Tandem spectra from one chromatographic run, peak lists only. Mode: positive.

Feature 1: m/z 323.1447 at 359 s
108.9575 (8.5); 147.1172 (9.4); 206.0016 (8.5); 216.0239 (7.2); 220.8880 (7.7); 242.2070 (8.1); 249.0954 (7.7); 257.0964 (11.9); 321.1654 (8.1); 323.1487 (100.0)

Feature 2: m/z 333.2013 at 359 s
116.9838 (6.9); 125.0573 (9.1); 131.0855 (9.8); 151.0929 (9.1); 194.9480 (9.5); 199.1230 (9.5); 272.0828 (11.8); 315.9449 (6.9); 331.1635 (7.8); 333.2037 (100.0)

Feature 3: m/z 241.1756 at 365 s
81.0304 (100.0); 139.0724 (17.8); 140.0725 (4.7); 142.0592 (10.1); 153.0861 (9.9); 177.9789 (4.7); 183.1360 (15.5); 184.1431 (4.7); 214.0723 (8.4); 241.1778 (5.2)

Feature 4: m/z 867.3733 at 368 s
265.1749 (4.4); 453.1619 (100.0); 453.2219 (4.0); 454.1098 (4.0); 454.1695 (34.7); 455.1615 (21.5); 567.1391 (5.4); 585.7844 (5.1); 664.8887 (5.2); 694.3932 (5.4)

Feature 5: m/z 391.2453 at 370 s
199.0414 (12.7); 227.0474 (11.9); 297.1332 (9.2); 310.9689 (9.6); 331.0811 (13.1); 332.0680 (11.9); 359.0754 (28.1); 362.8933 (8.1); 389.1178 (51.9); 391.2457 (100.0)

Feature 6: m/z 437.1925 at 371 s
191.1419 (65.5); 193.8128 (55.2); 282.9209 (58.6); 334.9618 (69.0); 345.1331 (82.7); 366.1308 (89.6); 379.9214 (100.0); 384.9607 (72.4); 405.1115 (69.0); 405.1834 (79.3)

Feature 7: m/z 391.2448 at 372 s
115.0245 (13.7); 169.0180 (12.8); 197.0056 (21.0); 297.0818 (12.3); 342.0619 (10.5); 356.0948 (14.2); 359.0741 (13.7); 382.7253 (13.2); 389.1147 (75.8); 391.2448 (100.0)

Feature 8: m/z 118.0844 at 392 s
96.5129 (12.6); 118.0844 (100.0)

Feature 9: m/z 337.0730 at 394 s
162.0000 (7.0); 215.0195 (9.6); 217.8608 (9.6); 223.0645 (7.3); 236.9833 (6.0); 292.9567 (7.3); 296.1664 (7.3); 312.9925 (9.3); 335.2133 (8.6); 337.0731 (100.0)

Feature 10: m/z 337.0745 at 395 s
131.0001 (7.4); 158.1013 (5.6); 169.0076 (6.2); 225.0559 (10.9); 226.0373 (12.4); 263.0012 (7.4); 304.0436 (5.9); 320.9791 (5.3); 335.1543 (7.4); 337.0711 (100.0)

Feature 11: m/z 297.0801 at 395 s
209.0111 (28.7); 225.0460 (78.7); 252.0385 (31.5); 266.0224 (38.0); 266.9969 (47.2); 268.9784 (30.6); 281.0591 (50.9); 282.0521 (51.9); 283.0056 (47.2); 283.0276 (100.0)

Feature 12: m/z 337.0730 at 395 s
131.0845 (6.2); 136.9298 (7.9); 159.1265 (12.6); 161.0093 (7.9); 227.0227 (11.2); 237.0311 (5.0); 249.9224 (7.1); 310.0062 (4.5); 320.9463 (5.7); 337.0728 (100.0)

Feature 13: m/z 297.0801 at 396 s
197.0116 (19.2); 225.0470 (16.5); 226.0302 (22.5); 238.0625 (15.9); 265.0183 (26.9); 266.9963 (85.2); 268.9604 (17.6); 268.9928 (26.4); 281.0440 (38.5); 283.0244 (100.0)

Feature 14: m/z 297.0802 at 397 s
125.0335 (54.5); 197.0138 (42.4); 225.0422 (48.5); 225.1836 (47.0); 229.0011 (66.7); 267.0015 (100.0); 283.0291 (69.7); 284.0431 (42.4); 289.7754 (45.5); 295.1878 (48.5)

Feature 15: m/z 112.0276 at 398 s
75.0052 (17.1); 93.0185 (10.1); 98.0041 (9.7); 99.0200 (28.6); 100.0279 (16.1); 106.0159 (10.1); 108.9293 (9.7); 112.0269 (100.0)

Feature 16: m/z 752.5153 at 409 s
89.0609 (23.0); 133.0824 (37.9); 134.0859 (13.8); 147.9883 (11.9); 265.1660 (12.6); 277.2112 (17.1); 632.0401 (13.0); 735.4948 (22.7); 736.4865 (13.8); 752.5136 (100.0)

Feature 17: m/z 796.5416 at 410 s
89.0573 (35.3); 133.0829 (15.7); 187.1120 (7.3); 277.2115 (12.8); 468.9384 (9.4); 635.0438 (8.1); 638.3284 (9.1); 715.7158 (8.1); 779.5068 (20.1); 796.5385 (100.0)

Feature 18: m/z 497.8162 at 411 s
89.0592 (100.0); 133.0865 (40.9); 155.0964 (55.9); 177.1117 (44.1); 188.1041 (55.1); 221.1326 (40.2); 301.7138 (48.8); 328.2021 (47.2); 437.2283 (55.9); 495.3100 (77.1)

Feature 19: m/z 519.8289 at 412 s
89.0565 (36.9); 133.0837 (100.0); 221.1373 (52.3); 232.1262 (60.2); 283.1773 (51.1); 301.7103 (36.9); 481.2681 (46.0); 498.4845 (45.5); 511.3144 (55.1); 511.8208 (58.5)

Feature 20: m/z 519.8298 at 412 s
89.0579 (38.0); 133.0849 (58.4); 177.1098 (100.0); 188.0997 (40.9); 221.1367 (40.6); 232.1284 (56.2); 254.1425 (25.9); 276.1550 (40.9); 283.1747 (40.6); 519.8264 (38.3)

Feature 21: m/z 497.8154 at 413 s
89.0565 (43.4); 133.0864 (69.0); 177.1097 (100.0); 191.1071 (59.3); 195.1221 (38.9); 210.1192 (40.7); 276.1561 (72.6); 283.1698 (62.0); 315.2147 (85.8); 437.2294 (45.1)

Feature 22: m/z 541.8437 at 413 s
89.0593 (100.0); 133.0831 (29.1); 177.1120 (66.8); 232.1271 (36.0); 243.1470 (26.0); 259.2054 (27.4); 393.2036 (24.0); 533.3221 (44.2); 533.8336 (26.0); 539.3679 (25.7)

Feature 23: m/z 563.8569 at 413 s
89.0582 (100.0); 133.0850 (65.8); 155.0992 (27.1); 177.1095 (73.7); 221.1397 (68.8); 415.2538 (31.7); 437.2324 (34.6); 481.2632 (47.9); 556.3475 (43.8); 563.8553 (31.7)

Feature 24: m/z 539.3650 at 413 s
89.0605 (28.5); 133.0853 (100.0); 177.1103 (34.2); 298.1745 (23.1); 346.2489 (20.0); 353.1916 (25.4); 437.2395 (20.4); 530.8472 (21.5); 531.3533 (22.3); 537.3359 (69.2)

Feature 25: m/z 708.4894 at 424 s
87.0427 (11.4); 121.0647 (13.0); 198.9438 (11.8); 219.1255 (11.0); 224.1234 (10.6); 265.1350 (11.8); 277.2172 (14.2); 691.4631 (16.9); 692.9227 (13.8); 708.4906 (100.0)

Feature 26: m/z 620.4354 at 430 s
177.1266 (18.3); 189.0073 (13.7); 233.1870 (15.4); 278.2186 (15.0); 313.9467 (13.7); 359.2071 (12.9); 603.3975 (17.5); 604.4136 (38.7); 617.3675 (20.4); 620.4276 (100.0)

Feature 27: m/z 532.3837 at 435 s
89.0575 (19.2); 121.0650 (18.2); 133.0830 (23.2); 233.1866 (22.7); 277.2112 (18.2); 403.2288 (25.1); 515.3525 (100.0); 516.3673 (38.4); 521.0046 (16.3); 532.3906 (82.3)

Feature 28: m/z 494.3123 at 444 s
127.0407 (14.8); 133.0821 (12.5); 154.9401 (11.4); 205.1176 (16.5); 251.9064 (11.4); 268.8920 (12.5); 402.9008 (13.6); 487.3198 (14.2); 487.9831 (17.0); 494.3171 (100.0)

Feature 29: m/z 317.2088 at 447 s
210.9178 (60.6); 215.0557 (66.7); 223.0696 (69.7); 237.1875 (100.0); 261.9518 (84.9); 262.0487 (93.9); 263.1542 (39.4); 270.9096 (48.5)

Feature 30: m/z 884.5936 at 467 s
87.0413 (8.3); 121.0545 (9.0); 133.0875 (15.9); 211.1358 (7.0); 233.1926 (17.5); 246.9543 (7.8); 277.2075 (9.2); 641.3604 (7.0); 867.5736 (11.0); 884.5952 (100.0)

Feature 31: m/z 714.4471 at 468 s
119.0483 (3.3); 171.0560 (3.7); 235.1943 (4.4); 262.0987 (3.0); 375.1935 (6.0); 435.2088 (3.3); 463.2479 (4.3); 710.5072 (3.0); 711.4927 (7.5); 714.4471 (100.0)

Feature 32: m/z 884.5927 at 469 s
89.0587 (7.0); 133.0883 (13.1); 147.0752 (10.8); 187.0159 (7.5); 199.0916 (7.3); 233.1852 (30.2); 277.2093 (37.2); 409.3107 (9.5); 867.5704 (13.1); 884.5862 (100.0)

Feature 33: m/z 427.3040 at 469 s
107.0693 (12.7); 121.0671 (19.5); 133.0856 (66.1); 165.0909 (13.6); 233.1856 (23.3); 277.2139 (19.1); 315.1773 (100.0); 321.2467 (20.8); 414.0641 (13.6); 427.3085 (69.1)

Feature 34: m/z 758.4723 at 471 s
287.1399 (3.7); 391.1906 (3.2); 402.8987 (3.8); 419.2215 (3.7); 507.2712 (4.3); 685.3627 (5.1); 711.4431 (3.1); 754.5225 (4.8); 755.5201 (3.8); 758.4760 (100.0)

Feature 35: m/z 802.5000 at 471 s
233.1967 (5.9); 234.1903 (6.7); 347.1665 (6.0); 391.8836 (5.9); 435.2169 (6.2); 463.2443 (9.9); 567.2976 (10.2); 614.0707 (7.0); 798.5339 (10.8); 802.5040 (100.0)

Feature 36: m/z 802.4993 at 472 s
155.0685 (6.9); 184.0974 (3.4); 215.0891 (10.6); 216.0974 (3.2); 227.1153 (3.4); 567.2900 (4.1); 760.3038 (3.3); 798.5441 (7.3); 799.5513 (5.8); 802.4986 (100.0)

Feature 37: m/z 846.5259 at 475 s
90.0615 (10.4); 233.1892 (8.2); 287.1430 (9.0); 523.9468 (9.6); 723.7427 (9.3); 807.9907 (27.3); 842.5819 (31.7); 843.5817 (12.8); 843.6400 (9.8); 846.5296 (100.0)

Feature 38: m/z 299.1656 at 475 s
145.0124 (75.0); 177.0069 (66.7); 207.0514 (66.7); 225.0324 (100.0); 231.9129 (80.6); 239.2372 (66.7); 259.1664 (61.1); 268.9041 (80.6); 273.9758 (66.7); 277.1512 (61.1)

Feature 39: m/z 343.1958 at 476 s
147.0780 (9.1); 207.0522 (9.8); 268.9592 (15.9); 297.2509 (7.8); 321.1298 (8.1); 321.1891 (7.8); 324.1117 (11.5); 327.1926 (22.6); 328.2018 (7.8); 343.1922 (100.0)

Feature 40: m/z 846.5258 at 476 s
209.1117 (10.2); 232.1074 (11.9); 714.8936 (10.2); 797.4107 (9.4); 808.0151 (25.1); 809.0098 (9.9); 825.5508 (9.4); 842.5731 (28.2); 844.5760 (9.7); 846.5220 (100.0)

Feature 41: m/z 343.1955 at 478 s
117.9989 (16.6); 139.0529 (14.7); 152.0664 (14.7); 174.0693 (14.3); 192.8993 (12.4); 255.1428 (14.7); 275.0907 (12.0); 284.1023 (14.7); 327.2025 (18.9); 343.1922 (100.0)

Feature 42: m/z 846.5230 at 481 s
234.1869 (12.8); 345.0257 (16.2); 419.2211 (16.2); 488.1059 (18.4); 574.8567 (12.0); 808.0050 (52.1); 809.0148 (16.7); 842.5814 (37.2); 843.5881 (17.9); 846.5355 (100.0)

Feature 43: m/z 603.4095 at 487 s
89.0584 (50.4); 133.0858 (36.0); 165.0890 (21.6); 177.1111 (25.2); 221.1367 (19.8); 233.1858 (34.7); 277.2254 (29.7); 353.2124 (20.3); 491.2754 (41.4); 603.4152 (100.0)

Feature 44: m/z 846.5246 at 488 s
246.0968 (7.0); 259.1115 (8.4); 278.2292 (8.4); 279.2193 (7.8); 374.9391 (7.0); 596.4932 (9.2); 795.3058 (7.3); 807.9894 (23.8); 842.5762 (19.7); 846.5256 (100.0)

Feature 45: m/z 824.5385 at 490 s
109.0585 (10.2); 175.0909 (10.2); 177.1216 (10.9); 211.9069 (18.1); 233.1876 (22.6); 234.1926 (16.6); 277.2202 (11.3); 581.7721 (12.1); 695.1941 (10.6); 824.5370 (100.0)

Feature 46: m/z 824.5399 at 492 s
89.0568 (43.5); 121.0617 (24.5); 149.1357 (25.0); 177.1008 (22.5); 233.1866 (26.0); 234.1908 (17.5); 277.2102 (28.0); 315.1342 (22.0); 648.7016 (18.0); 824.5394 (100.0)

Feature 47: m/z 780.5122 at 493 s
89.0577 (10.9); 122.0690 (8.5); 133.0854 (15.0); 175.0962 (11.2); 221.1369 (10.9); 233.1847 (9.4); 250.9717 (9.6); 297.8805 (8.3); 303.2357 (9.4); 780.5085 (100.0)

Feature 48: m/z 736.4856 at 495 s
133.0840 (19.9); 163.1014 (7.1); 165.0887 (17.7); 177.1216 (12.0); 233.1946 (8.1); 255.1581 (7.1); 277.2147 (20.1); 371.2149 (10.3); 443.6949 (8.1); 736.4820 (100.0)

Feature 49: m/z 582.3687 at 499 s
127.0358 (4.0); 145.1167 (3.7); 171.0580 (2.9); 253.1399 (2.6); 376.1849 (2.7); 509.2764 (2.5); 562.3652 (2.7); 565.0455 (3.2); 579.4174 (3.0); 582.3678 (100.0)

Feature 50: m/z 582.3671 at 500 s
119.0501 (2.7); 183.0949 (6.1); 199.0847 (3.0); 232.0921 (4.2); 243.1161 (4.2); 254.1447 (3.1); 347.1701 (6.1); 509.2859 (4.6); 562.3830 (3.9); 582.3676 (100.0)

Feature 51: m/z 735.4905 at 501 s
89.0584 (57.6); 133.0843 (61.6); 165.0892 (44.4); 177.1059 (51.5); 278.2126 (38.4); 283.1751 (37.4); 732.5520 (100.0); 733.5520 (63.6); 733.5831 (62.6); 735.4997 (98.0)

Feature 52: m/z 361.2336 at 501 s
90.9775 (10.8); 120.0942 (9.5); 150.0563 (15.3); 163.0726 (12.2); 188.9503 (8.1); 240.1073 (9.9); 264.9791 (12.6); 267.0321 (8.1); 281.1051 (9.9); 361.2302 (100.0)

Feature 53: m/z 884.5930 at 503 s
89.0611 (39.1); 133.0835 (25.6); 177.1312 (11.7); 231.1770 (9.0); 240.1416 (13.2); 277.2159 (15.4); 309.1870 (10.2); 522.8056 (9.4); 813.4568 (11.3); 884.6000 (100.0)

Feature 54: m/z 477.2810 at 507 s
89.0587 (8.9); 196.9961 (5.4); 199.1186 (6.1); 254.1396 (5.5); 282.1916 (5.5); 427.3853 (5.9); 464.2311 (5.4); 467.3040 (8.1); 474.3396 (13.8); 477.2794 (100.0)

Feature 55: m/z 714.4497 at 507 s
200.0993 (2.6); 232.0787 (2.4); 243.1535 (2.8); 287.1420 (5.2); 391.0323 (2.5); 565.6455 (2.4); 642.3577 (2.5); 693.4595 (2.6); 711.5060 (6.1); 714.4467 (100.0)

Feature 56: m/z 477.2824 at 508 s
89.0565 (5.0); 133.0884 (6.0); 210.1157 (6.8); 238.9952 (4.8); 254.1361 (4.5); 326.2168 (4.5); 467.2946 (8.3); 474.3504 (19.6); 475.3485 (5.7); 477.2813 (100.0)

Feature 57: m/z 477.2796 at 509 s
89.0591 (16.7); 147.0920 (13.9); 334.9454 (13.9); 411.7256 (18.2); 459.2466 (18.7); 459.2899 (14.4); 469.8152 (13.9); 475.2731 (16.3); 475.7514 (14.4); 477.2821 (100.0)

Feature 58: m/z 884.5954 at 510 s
121.0602 (7.7); 218.0700 (11.7); 233.1786 (8.9); 234.1903 (7.7); 259.1995 (8.3); 277.2135 (13.7); 353.2088 (8.0); 522.8143 (9.4); 868.5522 (9.4); 884.5916 (100.0)

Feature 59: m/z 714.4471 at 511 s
171.0570 (3.7); 185.0794 (3.0); 199.0914 (5.6); 243.1203 (3.3); 354.2208 (3.0); 375.2119 (2.9); 463.2391 (4.2); 479.2549 (2.8); 711.4905 (4.7); 714.4473 (100.0)

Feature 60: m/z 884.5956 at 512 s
89.0592 (15.1); 147.0791 (8.9); 207.1362 (13.8); 233.1913 (32.1); 322.2402 (13.8); 337.1200 (9.5); 504.2174 (9.2); 748.9823 (9.5); 786.3218 (10.2); 884.5989 (100.0)

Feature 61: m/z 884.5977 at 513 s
133.0834 (24.5); 163.1130 (9.1); 211.1264 (10.8); 233.1902 (15.0); 317.2564 (9.8); 463.8762 (9.5); 573.2050 (9.5); 715.2284 (9.8); 867.5649 (14.4); 884.5951 (100.0)

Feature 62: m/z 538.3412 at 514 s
115.0382 (2.9); 146.0908 (3.0); 178.1143 (3.1); 188.0653 (4.0); 218.0692 (3.8); 287.1430 (4.0); 473.9691 (2.8); 486.2635 (2.9); 536.2906 (3.1); 538.3416 (100.0)

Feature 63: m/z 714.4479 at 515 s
135.0872 (4.3); 199.0918 (7.5); 227.1270 (4.6); 287.1444 (10.5); 375.1869 (4.0); 464.2614 (5.7); 507.2751 (4.0); 710.4763 (4.2); 711.4965 (8.3); 714.4464 (100.0)

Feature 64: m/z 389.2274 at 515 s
142.9987 (7.4); 189.0474 (8.6); 240.9421 (9.6); 341.8988 (8.9); 350.7705 (7.1); 353.9460 (6.5); 368.9601 (7.4); 387.2150 (23.8); 387.7200 (6.8); 389.2257 (100.0)

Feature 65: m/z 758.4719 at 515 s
139.0732 (4.6); 178.1127 (3.5); 181.0568 (2.7); 232.0891 (4.3); 233.1896 (3.0); 287.1416 (4.7); 590.3936 (2.8); 737.4874 (3.5); 754.5338 (3.8); 758.4761 (100.0)

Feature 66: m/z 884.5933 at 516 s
133.0849 (22.7); 231.1701 (21.5); 233.1904 (20.7); 277.2179 (23.4); 278.2205 (21.9); 587.7028 (12.9); 623.8555 (13.7); 732.6266 (11.7); 769.9358 (11.3); 884.5908 (100.0)

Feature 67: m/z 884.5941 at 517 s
87.0425 (12.0); 89.0568 (12.0); 131.0650 (10.0); 133.0861 (17.4); 165.0897 (10.9); 233.1886 (16.9); 277.2171 (10.3); 323.8916 (8.6); 867.5758 (14.6); 884.5917 (100.0)

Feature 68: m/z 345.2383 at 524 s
97.0266 (4.2); 189.0392 (3.3); 283.0905 (3.7); 321.1915 (3.3); 325.1313 (3.4); 329.2073 (4.8); 342.1403 (3.6); 343.1924 (11.5); 343.6964 (3.9); 345.2383 (100.0)

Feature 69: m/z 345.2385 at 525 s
134.0637 (5.1); 140.0488 (7.4); 140.9590 (3.7); 149.0074 (4.5); 258.9854 (4.5); 280.9156 (4.9); 305.2591 (5.9); 343.1923 (6.8); 343.6957 (21.9); 345.2382 (100.0)

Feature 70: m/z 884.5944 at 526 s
133.0855 (19.6); 147.0787 (16.8); 277.2164 (34.0); 278.2317 (16.4); 352.2260 (16.8); 384.8062 (14.8); 579.2708 (13.2); 868.5701 (17.6); 880.9872 (14.0); 884.5881 (100.0)

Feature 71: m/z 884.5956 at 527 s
133.0860 (25.6); 134.8877 (12.4); 147.0774 (12.4); 175.0958 (14.5); 257.1480 (11.6); 313.2735 (14.1); 336.8074 (13.6); 867.5497 (17.4); 868.5662 (15.7); 884.5961 (100.0)

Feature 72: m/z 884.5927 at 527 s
147.0756 (9.5); 165.0856 (15.6); 177.1098 (17.0); 221.2105 (11.0); 229.1406 (11.0); 233.1874 (31.1); 277.2025 (17.7); 734.3894 (12.0); 867.5751 (11.7); 884.5990 (100.0)

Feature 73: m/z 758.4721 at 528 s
91.0794 (5.1); 177.0989 (7.1); 243.1174 (7.5); 271.1566 (5.7); 419.2205 (10.0); 463.2456 (5.3); 685.3956 (7.5); 722.0999 (5.6); 754.5114 (5.6); 758.4740 (100.0)

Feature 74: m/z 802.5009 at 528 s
147.0827 (4.6); 246.1074 (10.2); 567.3022 (5.5); 781.5126 (4.5); 798.5406 (12.7); 799.4866 (4.3); 799.5483 (7.6); 800.2620 (5.1); 800.4972 (4.9); 802.4979 (100.0)

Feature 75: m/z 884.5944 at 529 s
122.0650 (10.7); 133.0869 (31.4); 165.0893 (13.8); 177.1232 (13.1); 233.1861 (11.7); 238.9799 (11.4); 277.2222 (27.9); 369.2102 (11.7); 371.2292 (11.4); 884.5963 (100.0)

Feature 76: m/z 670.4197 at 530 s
188.0625 (4.2); 199.0934 (3.7); 303.1360 (3.0); 317.2043 (3.2); 437.8411 (3.6); 597.3094 (3.1); 666.4783 (3.1); 667.4737 (5.0); 668.4456 (3.1); 670.4216 (100.0)

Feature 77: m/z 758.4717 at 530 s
188.0661 (4.3); 243.1110 (4.0); 262.1053 (4.3); 287.1384 (7.8); 320.1481 (4.0); 410.9487 (4.0); 717.1804 (4.8); 754.5395 (6.4); 755.5254 (4.2); 758.4716 (100.0)

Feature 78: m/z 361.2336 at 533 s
249.9761 (6.9); 250.9396 (8.3); 282.9637 (3.8); 289.9734 (3.3); 335.9026 (6.6); 341.2090 (4.5); 359.2183 (29.8); 359.3286 (5.9); 361.2308 (100.0)

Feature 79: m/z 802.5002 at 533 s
199.0971 (4.0); 260.1459 (5.0); 277.1501 (5.0); 279.2293 (4.6); 375.2000 (6.7); 560.2995 (4.2); 567.2917 (7.3); 798.5287 (7.0); 799.5567 (4.6); 802.5016 (100.0)

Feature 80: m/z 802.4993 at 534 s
121.0647 (6.6); 148.0881 (5.8); 229.1038 (5.1); 257.1468 (5.6); 261.1387 (6.3); 391.1971 (8.4); 674.7271 (4.9); 798.5507 (12.4); 800.9520 (5.9); 802.5023 (100.0)

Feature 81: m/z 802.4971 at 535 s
89.0616 (9.0); 165.0932 (5.2); 199.0952 (3.8); 287.1544 (4.6); 306.1264 (4.7); 637.9836 (3.9); 730.4131 (4.3); 798.5483 (6.0); 800.9524 (4.1); 802.5004 (100.0)

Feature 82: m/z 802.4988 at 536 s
233.0616 (5.5); 278.2284 (4.7); 364.1490 (3.8); 375.1914 (4.9); 376.1696 (4.7); 545.0697 (4.2); 782.5610 (5.2); 798.5432 (27.8); 799.5356 (5.3); 802.5000 (100.0)

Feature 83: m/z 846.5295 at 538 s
87.0422 (8.5); 151.0756 (8.5); 155.0750 (9.7); 245.9318 (7.2); 313.2747 (10.9); 507.2842 (7.7); 544.4320 (9.5); 807.9872 (15.4); 842.5829 (22.4); 846.5260 (100.0)

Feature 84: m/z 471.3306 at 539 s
89.0414 (18.1); 89.0591 (23.5); 121.0606 (37.3); 133.0847 (43.1); 165.0888 (20.1); 177.1113 (21.6); 230.1522 (16.7); 233.1892 (53.4); 259.2079 (17.2); 359.2060 (100.0)

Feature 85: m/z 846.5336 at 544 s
133.0833 (6.9); 155.0541 (8.7); 233.1614 (6.9); 359.2012 (8.7); 368.9820 (9.4); 420.2255 (7.9); 436.2304 (7.2); 629.2536 (8.7); 808.0003 (19.8); 846.5239 (100.0)

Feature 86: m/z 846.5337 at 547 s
89.0592 (12.5); 267.1385 (6.2); 331.1798 (6.1); 479.2386 (6.2); 713.4820 (7.2); 807.9671 (6.8); 809.0161 (7.0); 842.5788 (14.6); 843.5817 (12.7); 846.5297 (100.0)

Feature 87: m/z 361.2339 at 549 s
89.0601 (5.8); 160.0939 (16.9); 189.1217 (5.8); 203.8872 (5.0); 238.9758 (3.7); 271.0087 (4.2); 277.0887 (5.0); 361.2320 (100.0)

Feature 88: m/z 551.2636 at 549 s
95.0085 (12.0); 347.3798 (12.0); 435.2162 (12.0); 509.2793 (12.4); 518.2755 (13.2); 534.2528 (12.8); 549.1898 (16.8); 549.2452 (78.8); 549.7574 (13.2); 551.2613 (100.0)

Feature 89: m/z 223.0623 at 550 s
167.0151 (22.1); 177.9624 (30.5); 190.9996 (17.9); 191.9999 (26.3); 195.0304 (28.4); 198.9778 (28.4); 207.0182 (27.4); 209.0044 (26.3); 211.0117 (21.1); 223.0654 (100.0)

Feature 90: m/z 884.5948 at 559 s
80.9477 (42.9); 89.0593 (50.0); 121.0611 (78.6); 135.0030 (36.9); 136.0783 (36.9); 177.1125 (55.9); 209.1201 (61.9); 233.1895 (100.0); 277.2119 (100.0); 867.5580 (72.6)

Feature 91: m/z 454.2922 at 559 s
80.0545 (62.0); 114.1351 (54.0); 133.0823 (70.0); 166.0896 (56.0); 177.1225 (68.0); 233.1871 (100.0); 277.2185 (80.0); 304.1959 (64.0); 320.9240 (58.0); 386.7458 (54.0)

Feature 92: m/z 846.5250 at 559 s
189.1148 (11.8); 217.0126 (15.1); 275.1998 (9.6); 461.6508 (10.7); 536.9060 (9.6); 584.7695 (10.7); 662.8187 (9.9); 808.0054 (64.7); 842.5698 (21.7); 846.5261 (100.0)

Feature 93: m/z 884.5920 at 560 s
89.0574 (23.8); 133.0868 (22.6); 147.0780 (13.9); 233.1882 (49.6); 234.1933 (12.7); 277.2042 (12.3); 278.2112 (13.1); 306.9873 (14.3); 868.5488 (15.1); 884.5885 (100.0)

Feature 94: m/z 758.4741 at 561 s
127.0346 (4.8); 171.0611 (3.3); 272.1485 (3.3); 331.1678 (3.4); 436.2388 (3.2); 685.3870 (3.8); 685.8700 (3.0); 754.5296 (5.9); 756.7505 (3.2); 758.4720 (100.0)

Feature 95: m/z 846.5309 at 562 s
199.0970 (6.1); 219.0775 (6.8); 287.1402 (10.5); 567.2886 (7.0); 729.3098 (7.0); 807.9868 (20.1); 824.3030 (7.2); 842.5755 (17.1); 844.6024 (8.6); 846.5244 (100.0)

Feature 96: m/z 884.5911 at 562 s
89.0628 (17.6); 147.0793 (15.2); 177.1094 (19.1); 233.1901 (13.7); 234.1872 (11.6); 277.2103 (12.8); 341.8904 (10.4); 482.8213 (10.2); 867.5540 (17.3); 884.5894 (100.0)

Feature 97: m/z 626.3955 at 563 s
155.0706 (2.5); 218.0760 (2.2); 259.1202 (2.6); 271.1452 (3.0); 315.1733 (3.3); 359.1902 (2.3); 375.2112 (2.2); 391.1957 (3.2); 419.2300 (2.7); 626.3939 (100.0)

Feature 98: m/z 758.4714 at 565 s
243.1132 (4.2); 260.1234 (4.4); 278.2107 (4.5); 287.1417 (5.0); 419.2236 (10.6); 430.2876 (4.5); 479.2425 (7.1); 507.2743 (5.0); 754.5132 (8.0); 758.4727 (100.0)

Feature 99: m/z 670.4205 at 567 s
89.0586 (3.4); 155.0669 (2.9); 199.0857 (3.5); 215.0835 (3.5); 287.1396 (3.4); 315.1765 (3.1); 666.4594 (3.2); 667.4716 (3.5); 668.4695 (4.6); 670.4203 (100.0)

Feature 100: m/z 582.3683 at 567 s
121.0259 (4.1); 127.0365 (4.8); 215.0945 (3.3); 227.1606 (3.3); 228.9111 (2.8); 271.1502 (3.6); 329.8364 (3.3); 469.2401 (3.4); 579.4182 (9.1); 582.3690 (100.0)

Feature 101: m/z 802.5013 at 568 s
107.0627 (5.4); 199.0944 (5.2); 228.9481 (5.5); 315.1706 (5.2); 728.0616 (5.5); 729.4172 (8.9); 730.4080 (6.2); 798.5449 (11.0); 799.5388 (8.4); 802.5028 (100.0)

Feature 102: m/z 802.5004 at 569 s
125.0525 (4.7); 202.0814 (6.8); 215.0898 (5.1); 219.1200 (4.3); 287.1383 (4.3); 551.3124 (4.2); 798.5367 (19.3); 799.4424 (5.6); 799.5591 (10.4); 802.5024 (100.0)

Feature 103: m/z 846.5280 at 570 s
208.8989 (9.6); 218.1712 (7.1); 379.0388 (7.6); 481.0671 (8.1); 734.4014 (7.9); 751.9078 (7.4); 757.4888 (8.8); 808.0003 (39.3); 842.5703 (19.7); 846.5259 (100.0)

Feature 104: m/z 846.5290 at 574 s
175.1279 (8.1); 188.0669 (8.9); 276.2093 (8.9); 301.1593 (7.1); 347.1839 (7.4); 726.7397 (8.9); 758.7508 (10.8); 807.9857 (23.9); 842.5538 (20.9); 846.5272 (100.0)

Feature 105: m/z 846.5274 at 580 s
119.0521 (5.8); 177.1069 (6.1); 234.1950 (6.5); 294.9550 (7.1); 385.8180 (8.0); 420.2303 (11.5); 435.2131 (6.5); 807.9894 (10.2); 842.5685 (14.9); 846.5258 (100.0)

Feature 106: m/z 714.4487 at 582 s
127.0350 (3.7); 155.0688 (2.5); 243.1171 (3.1); 262.1118 (2.8); 391.2049 (2.8); 419.2201 (2.7); 479.2497 (2.7); 710.4912 (5.2); 711.5151 (4.9); 714.4445 (100.0)

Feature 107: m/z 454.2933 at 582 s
89.0645 (85.7); 144.0764 (100.0); 204.1048 (71.4); 256.9265 (66.7); 292.8911 (66.7); 323.0378 (83.3); 363.1890 (73.8); 396.1237 (69.0); 451.2779 (69.0); 454.2885 (92.9)

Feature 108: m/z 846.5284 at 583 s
128.9520 (6.6); 133.0814 (4.3); 215.0802 (6.3); 292.1201 (4.5); 324.9973 (6.1); 359.0358 (5.1); 723.3386 (5.0); 807.9911 (14.0); 842.5739 (13.2); 846.5306 (100.0)

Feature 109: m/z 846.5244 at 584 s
215.0879 (9.3); 287.1375 (8.9); 357.4183 (7.8); 392.1961 (7.0); 531.0466 (8.0); 779.5693 (7.2); 808.0004 (16.5); 842.5727 (27.0); 843.5892 (8.9); 846.5297 (100.0)

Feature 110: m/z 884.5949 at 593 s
149.0969 (6.1); 163.1155 (7.6); 233.1889 (19.2); 255.9655 (6.8); 277.2149 (20.3); 278.2145 (9.6); 353.2195 (5.7); 867.5643 (8.3); 868.5273 (5.7); 884.5973 (100.0)

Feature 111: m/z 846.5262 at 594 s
148.0781 (6.0); 281.8387 (7.0); 375.2009 (8.1); 424.8156 (6.0); 807.9936 (24.5); 808.9949 (5.8); 826.5359 (6.0); 842.5690 (10.3); 842.6149 (8.3); 846.5256 (100.0)

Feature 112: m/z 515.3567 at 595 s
89.0578 (31.7); 124.0800 (16.3); 177.0997 (19.8); 211.1311 (14.1); 221.1383 (20.7); 233.1926 (21.1); 277.2048 (22.9); 403.2202 (38.3); 495.2527 (13.7); 515.3619 (100.0)

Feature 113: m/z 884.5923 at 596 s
89.0572 (8.1); 133.0840 (20.9); 177.1097 (12.5); 233.1995 (9.6); 275.2320 (8.7); 277.1995 (9.9); 642.6073 (7.8); 741.2166 (7.8); 868.5750 (9.9); 884.5947 (100.0)

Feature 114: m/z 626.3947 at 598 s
127.0322 (3.2); 171.0618 (4.4); 199.0922 (3.0); 232.0913 (4.4); 375.1801 (3.7); 391.2010 (3.8); 513.2682 (3.3); 553.2925 (3.8); 623.4313 (3.2); 626.3948 (100.0)

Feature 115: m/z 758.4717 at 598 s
199.0848 (3.4); 243.1168 (3.5); 259.1188 (4.8); 347.1622 (3.4); 372.2369 (3.3); 523.2706 (3.9); 685.3679 (3.8); 754.5214 (7.2); 755.5189 (6.0); 758.4725 (100.0)

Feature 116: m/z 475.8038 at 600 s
89.0566 (53.4); 177.1084 (57.5); 181.1012 (45.2); 234.1893 (80.8); 259.1918 (45.2); 406.9224 (50.7); 411.2468 (46.6); 459.2713 (93.2); 467.2981 (60.3); 467.7942 (100.0)

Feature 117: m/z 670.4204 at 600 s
133.0836 (2.7); 188.0628 (2.5); 188.0897 (2.5); 204.9113 (2.8); 232.0910 (2.4); 243.1208 (2.4); 257.1375 (4.2); 435.2181 (2.9); 667.4732 (4.4); 670.4230 (100.0)

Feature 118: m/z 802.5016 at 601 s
155.0693 (3.3); 156.0734 (3.4); 216.0824 (3.0); 287.1398 (5.1); 347.1684 (3.2); 596.3311 (3.2); 797.5180 (4.1); 798.5562 (15.6); 800.6633 (3.7); 802.4983 (100.0)

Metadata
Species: Citrus sinensis
MS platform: maXis 4G
This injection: material: leaf; extract: ethanol (100%)
Dataset: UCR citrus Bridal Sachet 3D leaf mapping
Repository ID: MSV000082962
